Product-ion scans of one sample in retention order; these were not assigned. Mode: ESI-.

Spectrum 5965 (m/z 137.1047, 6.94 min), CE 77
#1 m/z 86.0241 (I=3)
#2 m/z 94.9806 (I=3)
#3 m/z 99.9262 (I=8)
#4 m/z 137.1048 (I=100)

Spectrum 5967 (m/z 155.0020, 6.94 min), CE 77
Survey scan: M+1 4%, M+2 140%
#1 m/z 43.9654 (I=91)
#2 m/z 43.9949 (I=93)
#3 m/z 58.9519 (I=78)
#4 m/z 63.0389 (I=100)
#5 m/z 69.0194 (I=73)
#6 m/z 80.0187 (I=83)
#7 m/z 80.0924 (I=79)
#8 m/z 83.0322 (I=76)
#9 m/z 83.0513 (I=70)
#10 m/z 83.1004 (I=76)
#11 m/z 83.1068 (I=89)
#12 m/z 94.9985 (I=84)
#13 m/z 100.8701 (I=79)
#14 m/z 120.0144 (I=78)
#15 m/z 122.9972 (I=90)
#16 m/z 123.0102 (I=75)
#17 m/z 126.8477 (I=88)
#18 m/z 129.0775 (I=73)
#19 m/z 133.9320 (I=73)
#20 m/z 134.0588 (I=85)
#21 m/z 140.1135 (I=87)
#22 m/z 146.1375 (I=91)

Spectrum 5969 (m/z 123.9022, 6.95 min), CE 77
#1 m/z 44.2848 (I=10)
#2 m/z 44.9944 (I=12)
#3 m/z 55.4553 (I=10)
#4 m/z 57.9160 (I=10)
#5 m/z 65.4920 (I=11)
#6 m/z 117.4758 (I=12)
#7 m/z 123.9024 (I=100)

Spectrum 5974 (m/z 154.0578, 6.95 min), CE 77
#1 m/z 47.9995 (I=100)
#2 m/z 79.9469 (I=5)
#3 m/z 113.0766 (I=4)

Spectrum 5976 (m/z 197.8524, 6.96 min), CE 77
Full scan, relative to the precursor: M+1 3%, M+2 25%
#1 m/z 51.4594 (I=9)
#2 m/z 58.6175 (I=8)
#3 m/z 61.9885 (I=100)
#4 m/z 69.9074 (I=11)
#5 m/z 107.7816 (I=9)
#6 m/z 116.0717 (I=22)
#7 m/z 172.4130 (I=10)

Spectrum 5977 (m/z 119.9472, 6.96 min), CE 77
#1 m/z 61.9885 (I=100)
#2 m/z 87.0192 (I=8)

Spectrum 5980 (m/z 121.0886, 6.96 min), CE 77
#1 m/z 121.0588 (I=1)
#2 m/z 121.0665 (I=1)
#3 m/z 121.0887 (I=100)

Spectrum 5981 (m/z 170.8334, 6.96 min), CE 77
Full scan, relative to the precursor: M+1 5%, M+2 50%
#1 m/z 53.9009 (I=4)
#2 m/z 127.0764 (I=29)
#3 m/z 170.8336 (I=100)

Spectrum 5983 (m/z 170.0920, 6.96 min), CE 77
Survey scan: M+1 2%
#1 m/z 49.1266 (I=31)
#2 m/z 72.0093 (I=83)
#3 m/z 76.7828 (I=31)
#4 m/z 153.0660 (I=96)
#5 m/z 156.3332 (I=31)
#6 m/z 170.0925 (I=100)

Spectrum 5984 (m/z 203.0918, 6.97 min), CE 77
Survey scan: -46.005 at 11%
#1 m/z 59.0138 (I=40)
#2 m/z 69.1431 (I=6)
#3 m/z 88.2519 (I=6)
#4 m/z 106.3234 (I=6)
#5 m/z 119.0818 (I=6)
#6 m/z 121.0887 (I=100)

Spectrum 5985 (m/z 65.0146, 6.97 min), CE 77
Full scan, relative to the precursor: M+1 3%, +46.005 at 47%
#1 m/z 51.5024 (I=5)
#2 m/z 65.0147 (I=100)

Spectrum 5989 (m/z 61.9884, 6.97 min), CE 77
#1 m/z 45.9935 (I=7)
#2 m/z 61.9885 (I=100)

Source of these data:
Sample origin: Escherichia coli
Mass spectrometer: Thermo Orbitrap Exploris 240
Preparation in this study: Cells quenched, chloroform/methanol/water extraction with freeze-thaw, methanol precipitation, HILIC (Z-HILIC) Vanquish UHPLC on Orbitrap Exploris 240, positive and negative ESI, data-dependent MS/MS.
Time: 2 h
Material: bacterial cell pellet
Strain: clinical isolate
Dose: 4x MIC
Study: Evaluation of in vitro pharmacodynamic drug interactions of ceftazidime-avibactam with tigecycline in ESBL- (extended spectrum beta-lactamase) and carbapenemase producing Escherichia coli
